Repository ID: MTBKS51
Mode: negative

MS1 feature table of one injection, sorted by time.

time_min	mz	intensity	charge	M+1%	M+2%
17.71	117.924	3.6e1	-	-	-
17.71	866.579	3.0e1	-	-	-
17.71	869.581	3.0e1	-	-	-
17.71	924.618	2.6e1	-	-	-
17.71	596.479	2.3e1	-	-	-
17.71	946.663	2.0e1	-	-	-
17.72	673.495	6.3e1	-	-	-
17.72	797.576	6.3e1	-	-	-
17.72	628.441	5.5e1	-	-	-
17.72	749.511	4.8e1	-	-	-
17.72	965.629	4.2e1	-	-	-
17.72	947.670	4.1e1	-	-	-
17.72	688.524	3.4e1	-	-	-
17.72	907.615	2.9e1	-	-	-
17.72	696.532	5.8e1	-	-	-
17.72	716.513	4.9e1	-	-	-
17.72	798.591	4.1e1	-	-	-
17.72	935.653	4.1e1	-	-	-
17.72	724.527	4.1e1	-	-	-
17.72	879.615	3.6e1	-	-	-
17.72	113.925	3.3e1	-	-	-
17.72	249.149	2.2e1	-	-	-
17.73	561.468	5.6e1	-	-	-
17.73	661.494	5.1e1	-	-	-
17.73	877.606	4.9e1	-	-	-
17.73	732.517	4.9e1	-	-	-
17.73	905.636	4.6e1	-	-	-
17.73	765.542	4.5e1	-	-	-
17.73	756.533	4.0e1	-	-	-
17.73	934.667	3.6e1	-	-	-
17.73	509.363	3.1e1	-	-	-
17.73	608.451	3.0e1	-	-	-
17.74	349.238	6.9e1	-	-	-
17.74	796.593	6.0e1	-	-	-
17.74	675.474	5.9e1	-	-	-
17.74	653.491	5.1e1	-	-	-
17.74	737.523	5.0e1	-	-	-
17.74	813.570	3.9e1	-	-	-
17.74	564.465	3.3e1	-	-	-
17.74	839.583	3.1e1	-	-	-
